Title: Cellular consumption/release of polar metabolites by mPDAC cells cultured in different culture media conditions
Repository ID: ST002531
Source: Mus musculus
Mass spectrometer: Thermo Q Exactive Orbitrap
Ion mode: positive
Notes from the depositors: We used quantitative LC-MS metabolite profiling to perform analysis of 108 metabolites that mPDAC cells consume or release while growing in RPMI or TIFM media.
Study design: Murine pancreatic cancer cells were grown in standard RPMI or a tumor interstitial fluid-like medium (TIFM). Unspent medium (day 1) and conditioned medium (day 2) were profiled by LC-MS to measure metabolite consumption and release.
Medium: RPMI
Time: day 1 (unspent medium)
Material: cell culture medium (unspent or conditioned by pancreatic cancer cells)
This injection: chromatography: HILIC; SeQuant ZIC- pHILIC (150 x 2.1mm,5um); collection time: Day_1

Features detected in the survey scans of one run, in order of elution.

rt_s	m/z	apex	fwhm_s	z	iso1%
37	675.676	4.1e4	47	-	-
61	355.341	6.4e4	46	-	-
67	147.081	6.9e4	102	-	-
68	614.484	4.4e4	22	-	-
73	234.918	6.3e4	96	-	-
73	159.555	4.0e4	38	-	-
78	212.105	4.3e4	13	-	-
82	171.186	7.8e4	44	-	-
85	144.983	6.2e5	104	1	5
89	354.337	2.5e5	102	-	-
89	161.096	7.6e4	103	-	-
99	157.170	2.5e5	40	-	-
106	848.698	3.3e5	5	-	-
108	72.701	5.6e5	7	-	-
108	802.663	5.6e5	22	-	-
108	656.583	5.5e5	13	-	-
108	159.549	5.4e5	4	-	-
108	91.407	5.1e5	19	-	-
108	846.683	4.9e5	8	-	-
108	458.323	4.7e5	16	-	-
108	792.628	4.1e5	8	-	-
108	86.626	3.4e5	15	-	-
109	82.514	6.3e5	12	-	-
109	531.275	5.9e5	15	-	-
109	795.773	4.4e5	15	-	-
109	371.316	4.3e5	7	-	-
109	804.678	3.5e5	9	-	-
109	87.298	2.9e5	5	-	-
109	479.320	2.6e5	6	-	-
109	70.924	2.6e5	6	-	-
110	858.770	6.6e5	13	-	-
110	91.745	6.5e5	16	-	-
110	72.814	6.1e5	12	-	-
110	784.583	5.7e5	14	-	-
110	480.335	5.6e5	9	-	-
110	70.925	5.6e5	13	-	-
110	88.518	5.5e5	14	-	-
110	662.516	4.8e5	13	-	-
110	149.024	4.8e5	16	-	-
110	188.494	4.2e5	8	-	-
110	88.965	4.1e5	19	-	-
110	769.703	3.9e5	7	-	-
110	245.196	3.9e5	22	-	-
110	312.404	3.6e5	6	-	-
110	90.188	3.6e5	12	-	-
110	660.669	3.6e5	8	-	-
110	692.495	3.6e5	6	-	-
110	649.680	3.6e5	16	-	-
110	232.648	3.6e5	22	-	-
110	133.074	3.5e5	20	-	-
110	206.678	2.4e5	8	-	-
112	76.173	6.4e5	17	-	-
112	906.260	6.0e5	9	1	85
112	936.648	5.6e5	13	-	-
112	894.701	5.6e5	22	-	-
112	942.636	5.3e5	10	-	-
112	159.611	5.1e5	17	-	-
112	436.309	4.9e5	7	-	-
112	831.756	4.5e5	23	-	-
112	925.742	4.5e5	23	-	-
112	91.969	4.5e5	15	-	-
112	86.626	4.3e5	14	-	-
112	893.691	4.3e5	18	-	-
112	75.719	4.2e5	11	-	-
112	206.175	4.1e5	7	-	-
112	686.203	3.9e5	11	-	-
112	560.416	3.8e5	10	-	-
112	75.607	3.8e5	9	-	-
112	82.626	3.7e5	15	-	-
112	91.296	3.4e5	13	-	-
112	197.556	3.3e5	8	-	-
112	271.362	3.2e5	23	-	-
112	433.332	3.2e5	8	-	-
112	86.850	3.0e5	15	-	-
112	206.427	3.0e5	9	-	-
112	125.920	2.9e5	23	-	-
112	79.115	2.8e5	20	-	-
112	463.991	2.8e5	12	-	-
112	71.804	2.8e5	9	-	-
113	819.676	6.3e5	12	-	-
113	439.383	5.9e5	13	-	-
113	676.699	5.4e5	12	-	-
113	806.570	4.9e5	14	-	-
113	424.007	4.9e5	23	-	-
113	294.446	4.8e5	14	-	-
113	468.390	4.7e5	17	-	-
113	670.468	4.7e5	8	-	-
113	188.445	4.3e5	26	-	-
113	341.050	4.2e5	12	-	-
113	216.327	4.2e5	23	-	-
113	668.281	3.8e5	8	-	-
113	88.631	3.8e5	15	-	-
113	190.050	3.7e5	28	-	-
113	205.905	3.5e5	10	-	-
113	98.836	2.6e5	8	-	-
113	87.603	2.5e5	14	-	-
114	88.519	6.6e5	10	-	-
114	523.466	6.4e5	15	-	-
114	439.421	6.0e5	15	-	-
114	753.788	4.6e5	21	-	-
